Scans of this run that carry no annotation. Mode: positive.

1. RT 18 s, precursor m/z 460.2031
458.214, 2;
270.943, 2;
268.945, 15;
267.098, 1;
266.164, 2;
251.064, 1;
184.058, 1;
179.081, 1;
163.060, 1;
147.077, 2;
145.048, 1;
130.049, 2;
127.038, 4;
120.063, 1;
119.090, 7;
118.086, 100;
116.070, 2;
97.028, 1;
73.083, 2;
72.082, 19

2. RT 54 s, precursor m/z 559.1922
206.100, 4;
205.097, 27;
189.074, 12;
188.070, 100;
163.039, 1;
159.092, 4;
147.063, 1;
146.060, 10;
144.080, 2;
132.080, 1

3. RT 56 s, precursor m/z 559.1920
206.099, 5;
205.097, 26;
189.074, 12;
188.070, 100;
163.039, 1;
159.091, 3;
146.059, 9;
144.080, 2;
132.081, 1

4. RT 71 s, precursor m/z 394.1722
394.171, 24;
392.294, 18;
392.185, 17;
391.189, 6;
359.137, 11;
331.139, 12;
317.115, 8;
289.117, 20;
288.134, 18;
265.123, 6;
245.126, 11;
219.077, 7;
191.081, 10;
178.060, 11;
177.054, 100;
175.083, 10;
148.076, 12;
146.061, 7;
146.031, 7;
145.028, 46;
117.032, 10;
100.111, 21

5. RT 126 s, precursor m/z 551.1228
447.084, 3;
430.074, 4;
429.067, 17;
423.081, 3;
412.064, 3;
411.059, 16;
405.070, 3;
393.044, 6;
387.059, 3;
374.075, 3;
369.049, 3;
273.026, 7;
255.017, 3;
249.028, 5;
231.016, 3;
195.113, 10;
194.080, 3;
178.085, 3;
164.043, 6;
163.038, 100;
145.028, 8;
135.043, 7

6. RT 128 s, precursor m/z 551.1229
430.070, 3;
429.071, 17;
423.076, 2;
412.061, 4;
411.059, 16;
405.071, 4;
393.048, 7;
387.071, 3;
374.076, 3;
361.043, 2;
273.027, 7;
255.020, 2;
249.026, 3;
237.006, 5;
231.019, 5;
213.006, 3;
195.112, 2;
194.082, 2;
164.043, 9;
163.038, 100;
145.027, 8;
135.042, 6

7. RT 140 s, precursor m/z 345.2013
345.198, 100;
343.168, 11;
327.189, 49;
309.180, 20;
291.168, 23;
279.166, 9;
273.160, 25;
267.169, 43;
261.160, 16;
255.170, 14;
249.158, 20;
237.159, 21;
231.148, 18;
219.149, 22;
205.134, 12;
201.103, 12;
189.140, 17;
177.138, 36;
175.124, 9;
163.123, 24;
147.093, 9;
133.077, 10

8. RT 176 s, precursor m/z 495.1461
495.145, 100;
493.231, 12;
492.250, 7;
492.204, 8;
477.177, 4;
476.230, 6;
431.190, 4;
409.080, 5;
405.154, 5;
389.168, 4;
370.177, 4;
369.149, 5;
316.120, 4;
257.094, 4;
257.036, 4;
217.095, 4;
177.055, 7;
175.119, 4;
148.044, 4;
147.043, 23;
130.046, 5;
129.101, 6

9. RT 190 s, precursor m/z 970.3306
970.330, 17;
809.280, 3;
808.275, 6;
646.225, 2;
518.190, 2;
517.188, 9;
516.184, 34;
499.175, 2;
498.174, 4;
396.142, 1;
356.137, 3;
355.135, 21;
354.133, 100;
337.120, 3;
336.123, 11;
311.090, 2;
294.106, 4;
293.101, 22;
271.059, 2;
228.101, 4;
148.046, 2;
147.043, 15

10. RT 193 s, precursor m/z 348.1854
294.189, 3;
293.185, 25;
224.116, 1;
223.115, 9;
222.111, 74;
221.128, 1;
167.111, 1;
166.057, 1;
165.054, 12;
137.059, 6;
136.074, 1;
129.138, 5;
124.047, 8;
123.043, 100;
112.111, 4;
100.075, 1;
84.081, 1

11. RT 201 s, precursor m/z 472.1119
470.228, 6;
391.085, 7;
381.046, 6;
364.041, 12;
363.038, 56;
346.029, 10;
345.026, 43;
335.046, 9;
327.018, 15;
323.041, 7;
293.100, 7;
277.040, 8;
271.058, 27;
257.031, 10;
254.045, 18;
245.037, 6;
203.022, 11;
201.005, 9;
148.044, 8;
147.043, 100;
127.039, 10;
121.029, 11

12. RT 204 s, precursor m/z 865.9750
865.976, 100;
857.462, 7;
792.945, 10;
792.436, 12;
759.895, 10;
759.398, 12;
742.902, 7;
736.400, 12;
570.324, 17;
502.295, 8;
456.280, 13;
374.202, 9;
326.169, 9;
293.101, 15;
271.058, 30;
246.141, 7;
244.128, 7;
185.164, 17;
147.075, 15;
147.043, 17;
129.101, 42;
120.081, 6

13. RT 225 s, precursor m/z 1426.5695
1426.566, 62;
1420.906, 7;
1420.558, 5;
1420.214, 7;
888.253, 12;
887.254, 32;
773.362, 6;
725.204, 11;
565.223, 7;
564.217, 24;
563.219, 100;
448.194, 27;
433.111, 9;
420.193, 7;
378.156, 9;
377.155, 49;
349.159, 9;
324.131, 8;
293.103, 8;
271.060, 21;
147.044, 7;
110.071, 13

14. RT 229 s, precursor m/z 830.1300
532.207, 17;
436.162, 24;
435.160, 99;
320.134, 28;
309.152, 16;
271.057, 13;
250.097, 15;
249.096, 100;
233.126, 16;
221.101, 54;
183.148, 11;
175.107, 27;
166.062, 8;
159.089, 73;
155.080, 11;
147.043, 17;
136.073, 14;
132.079, 10;
130.064, 23;
120.079, 61;
110.071, 10;
72.081, 8

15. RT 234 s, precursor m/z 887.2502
887.249, 8;
885.490, 12;
884.488, 18;
727.198, 2;
726.202, 6;
725.199, 16;
434.112, 4;
433.107, 14;
293.096, 2;
273.061, 2;
272.060, 16;
271.057, 100;
249.095, 1;
147.041, 2

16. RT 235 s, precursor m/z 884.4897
884.488, 100;
882.506, 1;
867.481, 1;
866.476, 1;
726.198, 1;
725.199, 3;
434.109, 1;
433.108, 2;
415.332, 1;
414.333, 2;
396.321, 1;
272.060, 2;
271.202, 2;
271.056, 20;
254.196, 1;
253.192, 3;
147.063, 2;
145.048, 1;
144.136, 1;
129.052, 2;
114.090, 1;
85.028, 1

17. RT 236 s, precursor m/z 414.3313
414.332, 100;
397.322, 8;
396.322, 15;
272.213, 5;
271.203, 11;
253.190, 13;
159.115, 6;
157.098, 9;
147.118, 6;
144.080, 5;
133.095, 6;
126.128, 4

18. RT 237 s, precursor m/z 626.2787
626.282, 3;
624.023, 27;
623.022, 100;
622.021, 5;
559.013, 3;
542.002, 2;
541.000, 11;
539.996, 3;
478.988, 3;
477.984, 3;
456.986, 2;
399.080, 2;
384.327, 2;
383.324, 5;
383.083, 2;
351.958, 2;
301.173, 2;
292.165, 2;
279.035, 5;
255.205, 3;
145.047, 2;
85.028, 2

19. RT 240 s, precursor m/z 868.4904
868.484, 20;
866.475, 100

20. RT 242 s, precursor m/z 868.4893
868.490, 100;
866.474, 10

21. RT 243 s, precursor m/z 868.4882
868.985, 1;
868.883, 1;
868.488, 100

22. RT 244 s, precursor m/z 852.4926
852.495, 100;
850.478, 7

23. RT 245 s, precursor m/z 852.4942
852.495, 100;
850.478, 3

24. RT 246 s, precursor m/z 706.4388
706.439, 100;
704.422, 6;
362.199, 1

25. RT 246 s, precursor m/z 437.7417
437.744, 11;
436.200, 2;
400.340, 6;
399.340, 31;
398.335, 100;
239.084, 3;
147.062, 5;
129.052, 9;
111.042, 2;
98.095, 4;
85.028, 11;
83.048, 4;
71.048, 4

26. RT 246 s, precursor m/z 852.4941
852.495, 100

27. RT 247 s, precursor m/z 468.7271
399.338, 35;
398.337, 100;
336.188, 7;
227.029, 21;
209.015, 30;
164.991, 18;
152.993, 11;
151.012, 13;
111.043, 15;
98.984, 16;
85.027, 9;
83.047, 15

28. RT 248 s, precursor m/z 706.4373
706.439, 100;
704.423, 45;
271.058, 1;
147.043, 2;
129.102, 1;
120.078, 1

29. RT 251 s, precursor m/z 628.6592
604.339, 12;
602.230, 12;
492.259, 13;
491.258, 29;
463.261, 13;
411.750, 12;
411.241, 31;
345.193, 15;
344.190, 50;
331.223, 11;
247.138, 22;
246.127, 18;
245.124, 63;
230.072, 14;
219.146, 24;
218.145, 29;
217.129, 51;
201.119, 28;
173.125, 100;
129.099, 69;
120.078, 39;
86.095, 16

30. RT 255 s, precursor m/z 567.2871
531.923, 6;
474.239, 9;
368.113, 10;
359.147, 7;
350.217, 8;
254.158, 8;
245.124, 8;
237.128, 12;
235.101, 6;
217.130, 20;
212.134, 6;
207.172, 8;
193.093, 35;
186.125, 9;
167.086, 7;
166.083, 35;
136.072, 37;
129.101, 7;
121.082, 12;
120.078, 100;
110.069, 24;
70.065, 9

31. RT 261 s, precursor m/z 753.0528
745.370, 32;
744.870, 51;
744.363, 77;
686.386, 35;
510.271, 23;
509.270, 39;
504.275, 21;
474.239, 17;
344.190, 43;
265.151, 60;
245.125, 88;
240.129, 19;
235.108, 17;
218.133, 17;
217.130, 100;
193.094, 42;
166.084, 91;
136.075, 20;
129.100, 38;
121.084, 19;
120.079, 76;
70.066, 18

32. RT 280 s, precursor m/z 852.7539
120.081, 100;
116.069, 72

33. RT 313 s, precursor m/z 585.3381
585.342, 29;
558.016, 10;
371.219, 15;
324.216, 5;
299.207, 5;
242.141, 6;
217.125, 14;
216.123, 100;
202.106, 4;
176.090, 5;
159.064, 10;
123.117, 15;
102.090, 5

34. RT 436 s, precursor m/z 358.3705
358.369, 100;
340.358, 12;
314.343, 5;
106.088, 6

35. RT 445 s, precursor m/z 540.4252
540.426, 23;
422.396, 1;
367.341, 1;
366.338, 6;
342.326, 3;
341.324, 23;
340.322, 100;
300.292, 2;
284.268, 5;
283.262, 33;
282.282, 2;
128.107, 2;
124.118, 2;
123.117, 20;
102.092, 8;
81.071, 1

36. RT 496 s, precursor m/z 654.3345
639.313, 8;
638.309, 25;
637.303, 72;
583.253, 4;
582.245, 28;
581.242, 100;
526.188, 4;
525.177, 19;
469.121, 4;
394.082, 3;
393.088, 16;
337.022, 12;
295.090, 3;
147.117, 3

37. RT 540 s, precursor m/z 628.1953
429.092, 9;
373.081, 6;
372.100, 7;
371.101, 21;
359.028, 27;
357.068, 20;
356.070, 31;
355.070, 100;
341.016, 10;
301.057, 7;
300.065, 15;
299.062, 44;
297.083, 8;
286.010, 7;
285.010, 34;
281.050, 11;
267.001, 6;
225.042, 22;
224.067, 11;
223.063, 55;
167.055, 7;
149.043, 8

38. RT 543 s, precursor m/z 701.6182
667.599, 2;
666.602, 16;
665.597, 27;
403.360, 2;
402.357, 13;
401.354, 45;
386.334, 5;
385.331, 26;
384.327, 100;
367.302, 3;
356.306, 2;
355.303, 5;
215.180, 2;
203.054, 1;
201.163, 2;
187.148, 1;
173.135, 1;
145.103, 3;
132.089, 2;
131.084, 4;
117.071, 1;
105.068, 2

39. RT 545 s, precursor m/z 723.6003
723.603, 100

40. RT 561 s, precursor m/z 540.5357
540.536, 84;
312.300, 6;
311.294, 44;
302.307, 6;
300.309, 6;
299.311, 11;
285.293, 9;
284.294, 41;
284.267, 14;
283.279, 31;
282.280, 100;
281.295, 13;
274.273, 4;
257.266, 7;
256.265, 42

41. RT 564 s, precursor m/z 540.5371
540.536, 91;
312.297, 9;
311.295, 67;
300.309, 7;
299.309, 17;
285.296, 12;
284.295, 48;
284.270, 13;
283.265, 46;
282.279, 100;
281.295, 17;
274.275, 9;
257.268, 14;
256.263, 59;
254.247, 4

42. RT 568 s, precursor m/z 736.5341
736.532, 100;
482.310, 2

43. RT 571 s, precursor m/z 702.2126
445.122, 7;
430.093, 15;
429.090, 23;
373.095, 8;
371.103, 37;
365.107, 11;
360.030, 23;
359.029, 63;
357.069, 26;
356.071, 33;
355.070, 100;
300.064, 19;
299.062, 80;
297.080, 11;
286.011, 14;
285.009, 38;
281.051, 15;
225.043, 20;
223.063, 35;
203.051, 11;
167.055, 16;
73.047, 12

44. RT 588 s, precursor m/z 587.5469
587.549, 100;
558.015, 11

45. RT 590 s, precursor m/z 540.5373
540.535, 63;
538.534, 3;
312.294, 4;
311.295, 32;
302.304, 4;
300.309, 7;
299.307, 25;
285.301, 4;
284.295, 34;
283.277, 36;
282.279, 100;
281.294, 17;
274.276, 5;
257.266, 7;
256.263, 37

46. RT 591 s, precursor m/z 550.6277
550.630, 100;
282.278, 5

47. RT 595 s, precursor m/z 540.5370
540.537, 56;
538.561, 3;
312.300, 8;
311.296, 23;
300.310, 4;
299.305, 18;
285.298, 7;
284.294, 24;
283.275, 28;
282.280, 100;
281.294, 10;
274.274, 3;
257.264, 4;
256.265, 40

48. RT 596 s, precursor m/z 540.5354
540.536, 47;
538.530, 3;
537.533, 3;
312.297, 6;
311.294, 30;
300.307, 4;
299.309, 14;
285.298, 7;
284.295, 22;
283.280, 25;
282.280, 100;
281.295, 13;
274.274, 4;
257.265, 8;
256.262, 32;
203.049, 5

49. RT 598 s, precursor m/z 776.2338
431.087, 7;
430.086, 8;
429.091, 25;
373.096, 10;
372.103, 14;
371.101, 39;
360.029, 11;
359.028, 41;
357.068, 14;
356.070, 32;
355.069, 100;
341.020, 8;
300.064, 15;
299.061, 50;
297.082, 12;
285.011, 34;
281.052, 12;
225.045, 13;
224.064, 10;
223.063, 35;
167.057, 8;
149.044, 8

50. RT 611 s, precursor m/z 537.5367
537.535, 3;
311.295, 6;
300.310, 4;
299.306, 16;
284.290, 7;
283.282, 24;
282.280, 100;
281.294, 12;
256.264, 7;
203.058, 2

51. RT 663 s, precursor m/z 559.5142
559.518, 100

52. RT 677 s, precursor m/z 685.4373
685.435, 100

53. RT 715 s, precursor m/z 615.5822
615.581, 100;
237.980, 1

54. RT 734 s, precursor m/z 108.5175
106.015, 18;
101.949, 39;
99.947, 90;
97.010, 62;
92.948, 22;
88.005, 34;
84.949, 17;
73.930, 17;
72.937, 24;
57.937, 100

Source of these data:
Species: Solanum tuberosum
Instrument: maXis
Preparation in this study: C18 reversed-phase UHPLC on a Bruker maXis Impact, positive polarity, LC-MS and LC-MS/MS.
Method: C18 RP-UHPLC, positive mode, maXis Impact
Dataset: Food potato 2018
